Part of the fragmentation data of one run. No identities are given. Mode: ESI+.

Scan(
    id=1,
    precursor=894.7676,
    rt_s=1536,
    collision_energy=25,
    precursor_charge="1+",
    peakList=[(103.917,75),(112.951,78),(260.168,86),(281.106,77),(293.685,92),(323.873,74),(347.145,82),(397.199,75),(436.957,81),(452.789,100),(456.036,84),(561.677,79),(750.054,75),(801.401,83)]
)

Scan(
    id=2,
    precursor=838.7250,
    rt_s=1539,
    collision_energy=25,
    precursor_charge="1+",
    peakList=[(109.027,13),(134.060,16),(244.926,16),(339.337,15),(363.864,16),(599.852,16),(610.917,14),(647.795,16),(718.367,16),(803.686,16),(805.408,20),(806.105,15),(838.721,100)]
)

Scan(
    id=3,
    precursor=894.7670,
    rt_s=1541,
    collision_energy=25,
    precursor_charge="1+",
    peakList=[(188.173,79),(246.943,85),(288.917,96),(419.358,87),(444.153,76),(460.330,86),(683.205,84),(770.252,74),(823.993,100)]
)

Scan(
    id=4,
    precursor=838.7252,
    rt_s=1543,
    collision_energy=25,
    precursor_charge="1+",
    peakList=[(119.840,13),(185.799,12),(205.121,13),(205.196,13),(213.783,11),(271.888,12),(355.132,12),(407.657,12),(452.143,12),(458.385,13),(524.526,13),(588.627,12),(630.730,12),(838.721,100)]
)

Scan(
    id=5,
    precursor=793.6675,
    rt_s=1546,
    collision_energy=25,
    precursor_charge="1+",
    peakList=[(114.863,14),(121.028,100),(122.031,18),(153.090,34),(180.046,14),(187.110,18),(191.105,18),(205.121,30),(429.331,19),(479.351,12),(506.152,12),(624.561,14),(786.201,11),(793.670,28)]
)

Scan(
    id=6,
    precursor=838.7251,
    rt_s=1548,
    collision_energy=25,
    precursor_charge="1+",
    peakList=[(112.892,11),(188.193,13),(189.212,11),(211.046,11),(388.398,12),(392.986,13),(398.019,13),(415.327,13),(438.191,11),(610.119,13),(838.724,100)]
)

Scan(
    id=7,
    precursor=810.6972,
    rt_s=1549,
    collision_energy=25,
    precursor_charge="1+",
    peakList=[(109.100,59),(153.091,100),(205.122,45),(213.053,47),(219.138,80),(237.221,49),(285.199,45),(324.099,42),(429.336,82),(486.345,49),(538.403,46),(597.836,45),(609.776,47),(743.153,56)]
)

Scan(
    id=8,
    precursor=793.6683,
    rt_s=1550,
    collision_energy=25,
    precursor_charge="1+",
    peakList=[(106.849,11),(121.028,100),(122.032,14),(196.150,12),(289.923,12),(312.755,11),(315.899,13),(546.601,15),(624.382,15),(633.171,11),(791.083,15)]
)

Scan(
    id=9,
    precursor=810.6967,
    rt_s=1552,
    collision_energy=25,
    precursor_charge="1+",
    peakList=[(110.871,37),(125.015,42),(143.821,44),(153.089,42),(185.924,40),(201.122,41),(429.329,47),(443.772,42),(449.841,44),(558.021,37),(706.596,53),(791.205,100)]
)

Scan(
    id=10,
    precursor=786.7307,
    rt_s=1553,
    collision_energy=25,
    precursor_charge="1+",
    peakList=[(104.883,75),(277.852,91),(333.853,93),(424.821,92),(595.566,100),(609.372,91),(759.292,81),(759.378,73)]
)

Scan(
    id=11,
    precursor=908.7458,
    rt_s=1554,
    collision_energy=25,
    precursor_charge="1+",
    peakList=[(172.958,55),(185.912,48),(221.116,100),(331.391,50),(331.411,48),(333.071,88),(361.880,47),(377.827,54),(467.149,66),(529.481,61),(557.719,49),(621.268,49),(750.530,53)]
)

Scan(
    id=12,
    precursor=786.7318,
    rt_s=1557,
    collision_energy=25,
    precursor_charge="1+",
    peakList=[(160.921,100),(339.022,92),(374.979,93),(423.859,91),(434.022,86),(483.945,95),(771.973,94)]
)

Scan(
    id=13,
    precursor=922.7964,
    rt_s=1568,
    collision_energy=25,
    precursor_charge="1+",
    peakList=[(133.145,68),(136.165,76),(166.887,72),(246.281,71),(264.723,68),(289.899,69),(305.803,76),(410.393,78),(536.463,100),(618.592,89),(695.297,82),(886.858,79),(895.056,83)]
)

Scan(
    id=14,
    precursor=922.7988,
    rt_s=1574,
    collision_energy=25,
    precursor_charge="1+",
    peakList=[(206.887,15),(305.246,100),(333.654,14),(401.935,16),(493.421,14),(497.050,14),(599.500,23),(641.513,27),(902.851,17)]
)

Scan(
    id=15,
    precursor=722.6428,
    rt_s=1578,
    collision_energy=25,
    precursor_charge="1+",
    peakList=[(101.024,68),(236.222,81),(332.788,81),(352.275,69),(372.150,94),(394.699,72),(424.788,79),(432.995,79),(486.986,100),(676.684,88),(720.641,95)]
)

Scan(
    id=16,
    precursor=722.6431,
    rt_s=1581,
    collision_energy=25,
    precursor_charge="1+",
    peakList=[(151.154,96),(227.199,97),(247.919,92),(273.761,90),(502.415,100)]
)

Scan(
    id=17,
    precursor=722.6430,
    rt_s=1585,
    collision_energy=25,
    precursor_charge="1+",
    peakList=[(140.904,86),(172.994,85),(299.142,91),(397.907,95),(420.086,80),(460.034,94),(465.325,100)]
)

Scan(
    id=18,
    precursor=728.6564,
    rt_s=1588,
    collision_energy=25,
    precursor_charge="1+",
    peakList=[(111.135,86),(129.003,74),(135.906,81),(236.049,69),(238.160,86),(528.275,72),(728.660,100)]
)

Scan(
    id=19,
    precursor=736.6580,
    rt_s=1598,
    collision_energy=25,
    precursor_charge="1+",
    peakList=[(118.837,7),(149.096,20),(260.192,7),(369.952,8),(372.862,8),(442.783,8),(462.232,9),(515.112,7),(536.203,7),(736.657,100)]
)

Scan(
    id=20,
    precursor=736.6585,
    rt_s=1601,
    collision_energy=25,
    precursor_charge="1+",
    peakList=[(149.095,26),(183.139,15),(240.888,14),(292.293,14),(485.549,16),(486.374,14),(575.787,12),(576.966,17),(597.440,14),(736.660,100)]
)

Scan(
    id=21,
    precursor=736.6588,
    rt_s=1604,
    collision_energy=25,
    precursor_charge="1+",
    peakList=[(125.872,33),(149.095,35),(162.878,39),(187.110,37),(282.349,30),(349.943,28),(351.805,30),(413.356,32),(543.049,33),(634.987,30),(652.900,39),(736.667,100)]
)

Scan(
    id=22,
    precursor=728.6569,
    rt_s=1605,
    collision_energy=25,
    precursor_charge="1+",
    peakList=[(101.995,64),(103.130,76),(115.888,74),(239.760,100),(377.929,80),(394.171,89)]
)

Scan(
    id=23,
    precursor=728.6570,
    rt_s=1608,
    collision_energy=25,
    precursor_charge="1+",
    peakList=[(134.055,100),(138.166,73),(164.085,85),(210.034,87),(489.000,93),(506.183,87),(669.882,84),(703.924,88)]
)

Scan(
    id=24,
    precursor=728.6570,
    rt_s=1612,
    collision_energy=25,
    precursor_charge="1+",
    peakList=[(104.971,78),(123.921,100),(153.115,94),(211.947,75),(249.026,94),(272.286,96),(424.914,95),(608.183,94)]
)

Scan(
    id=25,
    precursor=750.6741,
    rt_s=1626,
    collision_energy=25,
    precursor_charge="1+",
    peakList=[(100.122,19),(100.126,20),(123.165,22),(207.251,22),(514.160,23),(693.446,22),(750.679,100)]
)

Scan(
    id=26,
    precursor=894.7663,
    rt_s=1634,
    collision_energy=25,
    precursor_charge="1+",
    peakList=[(129.063,31),(224.159,31),(345.255,30),(349.276,31),(353.900,31),(389.129,30),(440.516,28),(461.213,31),(584.732,30),(622.325,34),(748.066,30),(894.776,100)]
)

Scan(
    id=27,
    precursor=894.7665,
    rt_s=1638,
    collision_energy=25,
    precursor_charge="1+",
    peakList=[(174.206,100),(227.818,89),(248.793,82),(263.282,72),(376.177,86),(416.159,74),(525.612,80),(597.557,79),(792.484,80)]
)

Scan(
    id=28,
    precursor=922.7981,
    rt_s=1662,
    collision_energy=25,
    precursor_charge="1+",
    peakList=[(114.085,77),(121.862,81),(204.775,84),(251.835,83),(318.751,75),(447.369,72),(489.748,76),(496.402,89),(575.679,98),(698.018,100)]
)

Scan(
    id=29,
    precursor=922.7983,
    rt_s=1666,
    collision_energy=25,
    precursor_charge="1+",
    peakList=[(161.823,87),(166.819,76),(190.859,86),(193.050,87),(296.333,79),(453.511,73),(534.643,100),(594.024,89),(875.277,77)]
)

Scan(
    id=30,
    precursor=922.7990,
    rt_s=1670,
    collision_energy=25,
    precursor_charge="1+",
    peakList=[(112.858,76),(117.048,67),(153.091,100),(156.172,73),(210.948,75),(255.993,71),(317.658,73),(338.218,78),(436.004,79),(742.357,76),(782.919,86)]
)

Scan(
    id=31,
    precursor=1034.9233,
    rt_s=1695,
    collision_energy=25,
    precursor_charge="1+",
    peakList=[(109.101,71),(121.101,63),(123.116,54),(135.116,45),(149.132,100),(151.075,69),(153.091,81),(161.096,62),(177.162,43),(263.236,40),(264.966,35),(415.319,79),(979.806,37),(1032.929,43)]
)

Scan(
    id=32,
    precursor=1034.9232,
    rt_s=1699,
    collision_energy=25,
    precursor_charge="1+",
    peakList=[(149.131,78),(151.074,77),(153.091,100),(175.987,55),(178.803,55),(199.817,58),(325.111,47),(373.404,49),(415.319,80),(417.274,53),(595.747,58),(919.516,58)]
)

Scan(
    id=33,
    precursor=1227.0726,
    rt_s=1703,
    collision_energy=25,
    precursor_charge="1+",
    peakList=[(109.100,79),(121.100,100),(123.116,56),(135.117,62),(137.131,50),(147.117,36),(149.132,100),(159.118,38),(163.148,37),(217.192,50),(330.379,34),(457.414,33),(667.334,31),(1129.921,49)]
)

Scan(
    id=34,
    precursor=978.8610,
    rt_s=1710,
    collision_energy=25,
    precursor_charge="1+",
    peakList=[(113.106,40),(142.122,36),(173.936,36),(192.045,40),(232.954,36),(277.763,41),(428.861,45),(476.268,41),(859.264,43),(868.940,49),(935.526,41),(978.867,100)]
)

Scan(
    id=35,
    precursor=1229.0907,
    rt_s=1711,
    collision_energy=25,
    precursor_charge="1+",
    peakList=[(107.086,43),(109.101,100),(121.101,58),(127.008,33),(135.116,41),(149.132,100),(201.002,31),(208.961,30),(440.701,39),(500.893,34),(560.930,37),(676.169,36),(708.585,31),(1129.929,65)]
)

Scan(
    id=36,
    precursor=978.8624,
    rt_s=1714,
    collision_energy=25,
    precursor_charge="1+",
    peakList=[(121.026,84),(172.164,85),(231.133,80),(250.258,89),(329.997,76),(336.001,90),(343.135,100),(440.376,77),(488.248,84),(582.405,83),(629.857,79),(713.589,79),(791.462,83),(812.640,84)]
)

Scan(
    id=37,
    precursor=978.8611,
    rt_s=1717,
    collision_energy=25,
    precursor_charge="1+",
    peakList=[(109.100,97),(114.052,72),(124.100,69),(213.051,100),(249.009,72),(395.714,90),(412.081,90),(432.158,94),(781.598,79),(815.974,78)]
)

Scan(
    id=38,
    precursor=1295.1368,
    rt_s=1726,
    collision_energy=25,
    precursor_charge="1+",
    peakList=[(107.085,100),(121.101,86),(137.132,98),(165.198,58),(256.303,71),(331.285,68),(574.382,67),(666.540,59),(1057.768,69),(1129.900,98),(1217.681,74),(1237.380,69)]
)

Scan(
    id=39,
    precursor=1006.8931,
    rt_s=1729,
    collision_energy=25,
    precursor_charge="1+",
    peakList=[(121.027,33),(190.928,20),(336.124,18),(409.104,28),(415.910,24),(507.027,20),(543.286,20),(672.078,20),(710.833,21),(987.262,100),(988.251,31)]
)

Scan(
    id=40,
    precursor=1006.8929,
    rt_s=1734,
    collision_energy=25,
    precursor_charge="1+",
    peakList=[(120.970,16),(121.026,16),(169.982,18),(279.764,17),(324.679,18),(345.305,16),(400.340,17),(409.113,22),(410.107,24),(411.110,23),(565.967,16),(875.009,17),(987.263,100),(988.226,20)]
)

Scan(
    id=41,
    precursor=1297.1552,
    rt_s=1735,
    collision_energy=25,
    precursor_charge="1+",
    peakList=[(104.002,37),(109.100,100),(121.100,82),(123.117,76),(149.132,77),(239.095,62),(368.876,45),(592.151,41),(626.081,39),(767.067,52),(1070.690,42),(1106.786,37),(1129.866,67),(1293.644,44)]
)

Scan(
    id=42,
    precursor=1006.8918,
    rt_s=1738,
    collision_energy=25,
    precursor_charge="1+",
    peakList=[(121.027,23),(134.858,17),(134.949,16),(141.168,19),(167.032,18),(291.989,17),(324.161,19),(354.048,20),(422.251,20),(575.378,16),(590.266,16),(781.863,20),(987.260,100),(988.264,29)]
)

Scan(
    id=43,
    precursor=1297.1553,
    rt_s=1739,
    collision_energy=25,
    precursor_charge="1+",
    peakList=[(109.100,69),(171.067,67),(452.675,86),(538.867,79),(618.045,70),(621.483,63),(638.753,61),(694.478,66),(695.266,63),(766.051,64),(812.586,69),(838.041,65),(852.663,65),(1129.843,100)]
)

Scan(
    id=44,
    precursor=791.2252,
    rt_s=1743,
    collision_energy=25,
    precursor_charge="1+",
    peakList=[(117.125,5),(121.028,100),(140.150,4),(160.898,4),(213.054,34),(231.222,5),(261.013,5),(294.765,5),(359.849,5),(368.835,5),(460.684,4),(697.184,18),(789.206,27),(791.225,80)]
)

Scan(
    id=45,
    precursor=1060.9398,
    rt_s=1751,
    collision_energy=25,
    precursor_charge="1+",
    peakList=[(148.013,70),(192.146,67),(293.256,71),(354.161,73),(375.165,67),(429.500,96),(451.288,79),(582.501,100),(602.924,69),(642.652,86),(926.388,80),(942.772,89),(1003.593,76),(1011.013,70)]
)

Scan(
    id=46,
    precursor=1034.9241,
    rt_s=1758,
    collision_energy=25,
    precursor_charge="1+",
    peakList=[(109.100,100),(149.132,88),(151.074,83),(161.133,56),(163.148,77),(191.106,82),(203.177,56),(219.139,78),(388.214,66),(455.346,84),(489.324,55),(505.742,52),(561.382,65),(771.234,54)]
)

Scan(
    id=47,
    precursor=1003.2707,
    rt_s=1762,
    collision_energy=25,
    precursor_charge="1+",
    peakList=[(115.869,4),(121.028,21),(123.845,4),(163.073,4),(255.118,4),(365.231,6),(409.104,36),(469.160,9),(508.412,4),(518.253,4),(585.504,4),(616.560,5),(985.261,100),(986.308,6)]
)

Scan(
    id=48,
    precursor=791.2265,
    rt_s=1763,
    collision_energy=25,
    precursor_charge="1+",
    peakList=[(105.865,5),(112.865,5),(121.028,100),(197.058,6),(213.053,40),(246.785,5),(264.301,5),(409.112,7),(424.741,5),(559.028,5),(656.510,4),(697.184,14),(789.200,18),(791.223,83)]
)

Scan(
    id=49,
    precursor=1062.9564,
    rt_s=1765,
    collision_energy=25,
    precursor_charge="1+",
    peakList=[(104.006,80),(183.867,78),(284.985,68),(309.025,76),(363.068,80),(442.490,80),(522.853,76),(562.780,91),(712.877,77),(734.934,86),(804.746,76),(992.895,81),(1053.014,100)]
)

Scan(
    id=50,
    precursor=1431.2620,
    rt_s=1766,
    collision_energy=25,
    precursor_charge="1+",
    peakList=[(121.099,74),(131.043,66),(135.116,74),(163.146,94),(330.742,64),(380.280,68),(428.393,70),(1127.833,67),(1129.911,100),(1156.005,68),(1295.974,67),(1306.335,73),(1349.865,65),(1407.616,65)]
)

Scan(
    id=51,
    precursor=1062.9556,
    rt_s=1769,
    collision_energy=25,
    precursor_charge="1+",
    peakList=[(117.117,85),(134.871,72),(145.104,94),(267.860,90),(340.658,88),(425.418,88),(494.194,97),(503.170,83),(535.521,89),(707.180,89),(744.596,100),(778.525,79),(860.172,83),(989.793,93)]
)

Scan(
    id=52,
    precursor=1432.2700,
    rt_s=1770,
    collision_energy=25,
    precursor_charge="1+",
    peakList=[(107.086,42),(109.099,88),(121.100,100),(147.116,60),(151.833,33),(167.162,44),(174.869,43),(224.029,48),(435.029,44),(600.581,43),(785.340,44),(1004.582,43),(1171.106,40),(1221.653,44)]
)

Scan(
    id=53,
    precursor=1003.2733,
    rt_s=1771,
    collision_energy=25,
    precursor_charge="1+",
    peakList=[(106.905,4),(121.028,34),(289.086,6),(305.712,5),(387.879,5),(409.105,47),(469.161,17),(753.452,4),(865.232,5),(882.690,6),(985.258,100)]
)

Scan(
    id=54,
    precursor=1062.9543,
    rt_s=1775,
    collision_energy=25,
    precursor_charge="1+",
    peakList=[(123.080,74),(139.960,84),(374.255,67),(395.104,70),(732.487,78),(964.918,100),(1037.278,90)]
)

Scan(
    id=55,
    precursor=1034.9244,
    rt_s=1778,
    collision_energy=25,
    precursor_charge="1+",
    peakList=[(109.065,35),(123.117,46),(128.001,37),(149.131,61),(153.090,100),(188.194,36),(188.890,35),(348.683,34),(390.830,38),(554.623,33),(735.479,43)]
)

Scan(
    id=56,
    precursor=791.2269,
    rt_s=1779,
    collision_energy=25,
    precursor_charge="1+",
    peakList=[(121.028,100),(168.978,5),(213.054,35),(336.013,4),(409.103,5),(454.292,4),(458.319,4),(468.238,4),(507.188,4),(697.180,13),(698.189,7),(773.225,6),(789.207,19),(791.224,79)]
)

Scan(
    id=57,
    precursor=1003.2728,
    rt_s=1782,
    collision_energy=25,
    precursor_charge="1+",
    peakList=[(121.028,27),(174.124,4),(202.161,3),(296.770,4),(352.834,3),(385.065,4),(409.105,46),(469.162,9),(480.461,5),(700.499,4),(759.197,3),(894.473,3),(985.258,100),(986.273,6)]
)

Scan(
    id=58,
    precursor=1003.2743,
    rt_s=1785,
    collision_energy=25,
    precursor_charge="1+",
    peakList=[(121.028,34),(121.049,4),(240.212,4),(242.877,4),(296.291,4),(370.068,4),(409.105,45),(426.177,4),(469.166,12),(518.966,4),(647.269,4),(695.000,4),(737.332,4),(985.259,100)]
)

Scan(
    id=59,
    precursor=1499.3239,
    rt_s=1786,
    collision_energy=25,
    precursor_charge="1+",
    peakList=[(105.917,42),(132.129,38),(216.766,43),(289.786,40),(445.315,47),(541.021,43),(614.364,43),(806.338,39),(1105.599,45),(1106.673,55),(1129.901,100),(1163.661,48),(1226.724,48),(1497.737,49)]
)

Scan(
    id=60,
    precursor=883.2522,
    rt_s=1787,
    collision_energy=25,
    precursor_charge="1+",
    peakList=[(121.028,97),(133.914,9),(135.884,7),(213.054,90),(214.057,12),(246.887,8),(272.775,9),(350.690,9),(697.185,25),(698.186,18),(713.157,7),(794.643,8),(821.913,8),(883.250,100)]
)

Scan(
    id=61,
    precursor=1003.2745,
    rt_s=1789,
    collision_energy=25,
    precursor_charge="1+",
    peakList=[(121.028,26),(263.176,4),(336.275,4),(337.236,4),(409.104,32),(469.162,11),(489.160,4),(540.525,3),(599.483,5),(672.345,5),(697.205,5),(782.595,4),(985.260,100),(986.246,5)]
)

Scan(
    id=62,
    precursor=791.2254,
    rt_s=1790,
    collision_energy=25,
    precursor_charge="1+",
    peakList=[(121.028,100),(129.107,4),(170.130,4),(197.059,5),(213.054,29),(328.183,4),(331.006,5),(405.833,5),(409.106,6),(410.650,5),(697.178,10),(698.181,6),(789.210,16),(791.224,82)]
)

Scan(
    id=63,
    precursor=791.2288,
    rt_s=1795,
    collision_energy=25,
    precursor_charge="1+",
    peakList=[(121.028,100),(149.038,5),(197.059,6),(213.054,37),(277.028,5),(327.169,6),(330.186,5),(462.721,5),(666.504,5),(671.205,6),(697.186,13),(698.177,9),(789.208,22),(791.223,84)]
)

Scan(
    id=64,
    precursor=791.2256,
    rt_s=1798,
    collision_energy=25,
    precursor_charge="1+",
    peakList=[(106.854,4),(121.028,97),(124.033,4),(128.043,5),(130.049,5),(166.975,4),(213.054,49),(464.330,5),(631.824,5),(697.176,13),(789.209,26),(791.224,100)]
)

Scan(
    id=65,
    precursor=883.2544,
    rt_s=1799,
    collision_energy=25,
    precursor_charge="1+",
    peakList=[(121.028,100),(144.904,6),(213.054,83),(245.282,7),(257.999,7),(409.428,7),(501.107,7),(560.728,6),(697.175,31),(698.181,10),(733.970,7),(789.188,9),(859.979,8),(883.248,88)]
)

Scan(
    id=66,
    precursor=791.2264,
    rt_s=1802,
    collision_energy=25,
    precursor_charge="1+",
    peakList=[(114.920,3),(121.028,100),(191.095,4),(208.169,4),(213.054,33),(214.056,4),(277.140,4),(281.814,4),(307.953,4),(520.725,4),(553.969,4),(698.184,7),(789.205,13),(791.223,68)]
)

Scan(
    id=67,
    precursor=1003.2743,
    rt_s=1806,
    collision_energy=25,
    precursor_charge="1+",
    peakList=[(121.028,28),(159.977,4),(243.949,4),(252.150,4),(328.276,4),(335.064,4),(409.105,37),(457.049,5),(459.862,4),(469.162,23),(476.859,5),(502.724,4),(609.740,4),(985.260,100)]
)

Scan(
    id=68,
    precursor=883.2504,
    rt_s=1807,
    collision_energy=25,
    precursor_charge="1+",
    peakList=[(121.028,100),(121.961,7),(191.139,7),(213.054,92),(319.265,7),(385.244,9),(472.392,8),(514.870,7),(639.560,8),(697.185,49),(698.186,20),(744.029,8),(789.226,9),(883.249,91)]
)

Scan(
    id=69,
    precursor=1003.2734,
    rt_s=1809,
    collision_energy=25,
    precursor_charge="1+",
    peakList=[(121.028,31),(154.999,3),(290.222,4),(303.106,3),(409.105,29),(414.019,4),(427.117,4),(469.165,26),(514.516,4),(700.238,5),(799.315,4),(934.096,4),(985.260,100)]
)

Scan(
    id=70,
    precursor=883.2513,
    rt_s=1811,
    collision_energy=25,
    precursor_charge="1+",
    peakList=[(100.100,6),(121.028,100),(173.041,8),(213.054,73),(214.059,8),(216.039,7),(227.178,6),(306.710,7),(397.165,7),(693.013,7),(697.181,29),(725.339,7),(789.207,8),(883.250,88)]
)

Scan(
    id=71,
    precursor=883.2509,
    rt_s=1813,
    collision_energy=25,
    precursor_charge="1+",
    peakList=[(121.028,100),(170.917,8),(178.955,6),(213.054,88),(272.111,7),(303.923,7),(396.106,7),(404.970,7),(554.779,6),(689.417,7),(697.181,39),(698.185,20),(789.196,11),(883.251,91)]
)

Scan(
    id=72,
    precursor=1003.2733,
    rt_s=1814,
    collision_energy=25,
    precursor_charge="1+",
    peakList=[(121.028,29),(152.111,4),(171.990,4),(244.956,4),(289.085,5),(311.159,4),(383.259,4),(409.106,39),(425.442,4),(469.164,12),(588.036,4),(613.185,4),(985.259,100),(986.268,4)]
)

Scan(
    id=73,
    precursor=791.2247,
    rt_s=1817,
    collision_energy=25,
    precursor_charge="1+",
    peakList=[(121.028,100),(144.964,5),(197.059,7),(213.054,39),(226.831,5),(321.855,5),(361.330,5),(409.103,7),(434.526,5),(610.017,6),(643.740,5),(697.181,11),(789.211,20),(791.224,83)]
)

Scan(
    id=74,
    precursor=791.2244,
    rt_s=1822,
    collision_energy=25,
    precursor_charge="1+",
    peakList=[(121.028,100),(156.166,5),(213.054,34),(217.042,5),(251.782,5),(469.158,7),(479.429,5),(557.788,5),(575.560,5),(697.188,14),(773.220,6),(777.935,6),(789.212,16),(791.224,78)]
)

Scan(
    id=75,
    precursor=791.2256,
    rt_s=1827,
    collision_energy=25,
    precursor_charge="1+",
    peakList=[(121.028,100),(124.864,5),(147.184,6),(213.054,39),(214.058,5),(317.360,5),(319.246,5),(398.385,6),(409.106,9),(697.178,16),(728.068,5),(773.208,5),(789.206,19),(791.224,79)]
)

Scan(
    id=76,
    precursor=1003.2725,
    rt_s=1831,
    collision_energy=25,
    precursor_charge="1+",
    peakList=[(105.007,5),(121.028,32),(194.101,5),(242.876,5),(394.024,5),(409.106,48),(425.248,5),(463.556,5),(469.163,14),(483.100,5),(611.312,6),(739.898,6),(976.699,5),(985.258,100)]
)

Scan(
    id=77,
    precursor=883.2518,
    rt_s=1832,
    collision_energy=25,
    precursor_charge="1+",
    peakList=[(121.028,100),(139.992,8),(213.054,87),(214.056,9),(252.138,8),(355.943,8),(506.133,7),(697.184,23),(698.196,19),(733.739,8),(883.249,92)]
)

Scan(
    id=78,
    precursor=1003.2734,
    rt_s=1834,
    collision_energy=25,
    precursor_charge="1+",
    peakList=[(101.060,6),(121.028,37),(140.825,4),(199.012,5),(281.205,5),(291.875,6),(384.289,5),(409.105,45),(469.163,15),(985.261,100)]
)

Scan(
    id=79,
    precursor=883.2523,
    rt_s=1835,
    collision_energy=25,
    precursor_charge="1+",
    peakList=[(121.028,100),(140.933,10),(166.918,13),(195.964,9),(207.953,10),(213.054,92),(262.158,9),(383.437,9),(394.354,8),(697.182,40),(713.389,9),(825.167,10),(834.059,8),(883.251,95)]
)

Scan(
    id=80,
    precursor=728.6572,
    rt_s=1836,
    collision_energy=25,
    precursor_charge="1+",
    peakList=[(103.913,90),(175.877,100),(279.842,100),(499.259,86),(704.364,94)]
)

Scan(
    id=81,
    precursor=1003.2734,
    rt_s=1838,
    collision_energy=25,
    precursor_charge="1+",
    peakList=[(121.028,31),(136.060,6),(143.152,5),(228.901,6),(250.908,6),(409.105,36),(453.290,7),(469.162,24),(537.946,6),(606.206,6),(948.715,7),(985.260,100)]
)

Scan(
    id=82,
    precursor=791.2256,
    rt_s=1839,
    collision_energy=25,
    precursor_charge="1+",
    peakList=[(108.939,6),(121.028,100),(189.900,7),(213.054,28),(235.950,5),(249.927,5),(337.881,7),(374.945,6),(423.159,5),(460.295,8),(666.072,6),(697.179,16),(789.212,11),(791.224,69)]
)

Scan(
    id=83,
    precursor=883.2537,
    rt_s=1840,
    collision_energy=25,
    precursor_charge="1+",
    peakList=[(112.086,12),(114.997,11),(121.028,99),(146.843,11),(213.053,100),(300.095,11),(328.369,10),(408.261,9),(426.030,10),(467.552,9),(534.853,10),(697.183,41),(749.614,12),(883.252,87)]
)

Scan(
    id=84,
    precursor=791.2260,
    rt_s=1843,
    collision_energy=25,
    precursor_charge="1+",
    peakList=[(121.028,100),(189.110,5),(200.998,6),(213.054,25),(243.779,6),(253.883,5),(262.773,5),(274.930,7),(362.714,6),(405.927,7),(555.254,6),(573.235,5),(789.206,16),(791.225,70)]
)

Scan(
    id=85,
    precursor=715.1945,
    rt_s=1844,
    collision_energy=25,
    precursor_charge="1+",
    peakList=[(108.999,10),(121.028,94),(150.827,10),(262.985,10),(288.842,10),(338.858,11),(685.035,10),(697.183,100),(698.183,26)]
)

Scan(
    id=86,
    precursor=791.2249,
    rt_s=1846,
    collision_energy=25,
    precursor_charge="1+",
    peakList=[(111.128,5),(121.028,100),(139.947,6),(213.054,33),(265.187,6),(470.806,6),(490.590,6),(645.569,8),(697.178,12),(789.215,12),(791.224,66)]
)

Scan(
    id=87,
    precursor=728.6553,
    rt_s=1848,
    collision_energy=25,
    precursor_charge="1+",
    peakList=[(117.933,78),(242.832,88),(245.728,83),(251.885,81),(352.896,81),(413.798,100)]
)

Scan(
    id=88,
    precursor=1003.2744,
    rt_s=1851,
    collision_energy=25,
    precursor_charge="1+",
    peakList=[(103.109,10),(121.028,21),(144.082,10),(253.314,11),(254.098,10),(271.781,10),(355.066,11),(409.104,37),(469.163,22),(730.812,10),(985.257,100)]
)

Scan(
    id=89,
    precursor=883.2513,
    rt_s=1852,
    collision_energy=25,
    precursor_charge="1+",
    peakList=[(121.028,100),(197.956,15),(213.054,92),(214.849,16),(294.931,16),(296.044,19),(351.272,17),(411.275,15),(447.240,16),(514.175,15),(576.950,17),(617.078,15),(697.173,23),(883.253,84)]
)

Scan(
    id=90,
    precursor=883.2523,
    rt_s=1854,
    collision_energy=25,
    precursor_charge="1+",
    peakList=[(115.129,20),(121.028,100),(145.940,14),(197.987,18),(213.054,91),(232.232,16),(292.908,18),(309.020,14),(327.204,17),(378.890,18),(382.141,15),(404.822,18),(772.184,18),(883.250,79)]
)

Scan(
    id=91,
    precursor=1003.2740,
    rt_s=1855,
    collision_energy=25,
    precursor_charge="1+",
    peakList=[(121.028,30),(163.047,12),(275.886,13),(278.910,12),(309.669,12),(390.889,13),(409.105,29),(462.424,12),(653.892,12),(728.811,13),(811.753,13),(985.263,100),(1000.850,12),(1001.187,11)]
)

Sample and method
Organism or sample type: Hevea spruceana
Acquired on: Thermo LTQ XL
Sample: material: latex; method: positive mode, reversed phase C18; chromatography: Reversed phase; CERI L-column3 C18 Metal-Free column (100 x 2mm, 2µm); species: H. spruceana; sample source: Latex
Data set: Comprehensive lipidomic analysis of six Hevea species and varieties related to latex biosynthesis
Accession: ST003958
